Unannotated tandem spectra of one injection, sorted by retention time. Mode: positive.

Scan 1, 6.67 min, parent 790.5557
abundant: m/z 133.084 693.471 773.560 774.563
less abundant: m/z 117.090 177.112 265.161 271.264 309.185 315.289 591.358 592.357 694.479 775.564

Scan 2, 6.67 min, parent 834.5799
abundant: m/z 133.082 635.388 737.499 738.503 817.589 818.589
less abundant: m/z 113.130 117.088 177.107 359.946 397.241 403.333 493.340 819.600

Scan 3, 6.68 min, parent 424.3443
abundant: m/z 133.084 239.147 407.334 408.337
less abundant: m/z 169.194 177.109 221.140 240.148 257.245 301.272 409.340 421.360 422.356
low abundance: m/z 363.314

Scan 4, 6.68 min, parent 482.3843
abundant: m/z 283.174 465.376 466.380
less abundant: m/z 133.085 177.110 221.133 222.142 271.258 284.175 315.293 377.323 449.329 467.381
low abundance: m/z 183.211

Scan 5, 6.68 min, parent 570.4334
abundant: m/z 371.226 553.428 554.431
less abundant: m/z 133.084 161.115 177.109 221.135 243.146 315.285 372.224 555.430
low abundance: m/z 183.210 298.239 360.316

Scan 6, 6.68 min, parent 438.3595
abundant: m/z 239.147 421.351
less abundant: m/z 133.084 155.099 177.110 183.205 195.121 199.124 315.281 422.351 423.358
low abundance: m/z 131.001 134.089 271.258

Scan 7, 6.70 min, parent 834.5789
abundant: m/z 133.084 737.499 738.504 817.585 818.591
less abundant: m/z 95.081 153.126 160.903 181.106 291.212 340.262 389.204 402.207 546.312

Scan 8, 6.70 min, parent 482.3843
abundant: m/z 283.173 465.378 466.381
less abundant: m/z 131.069 133.084 177.110 178.114 183.207 221.138 271.261 284.179 315.287
low abundance: m/z 113.131 272.263

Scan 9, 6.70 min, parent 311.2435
abundant: m/z 95.083 97.094 107.086 111.114 121.096 127.104 128.156 135.117 169.157 219.208 237.222 295.093 309.133 309.203

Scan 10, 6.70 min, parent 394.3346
abundant: m/z 133.085 195.121 377.323 378.328
less abundant: m/z 151.093 157.098 177.111 196.126 296.184 312.257 333.294 351.252 352.203 352.312

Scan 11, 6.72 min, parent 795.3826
abundant: m/z 177.089 178.094 273.168 377.197 401.216 601.328 777.402 791.590 792.594
less abundant: m/z 378.192 473.273 577.299 778.403 793.594

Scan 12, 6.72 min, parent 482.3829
abundant: m/z 283.173 465.377
less abundant: m/z 133.084 177.112 183.208 221.138 239.151 271.260 284.175 315.287 466.381 467.384
low abundance: m/z 227.234 265.160

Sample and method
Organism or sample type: Homo sapiens
MS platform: maXis
Preparation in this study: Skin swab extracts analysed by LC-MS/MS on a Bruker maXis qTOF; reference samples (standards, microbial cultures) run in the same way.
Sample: material: skin swab
Title: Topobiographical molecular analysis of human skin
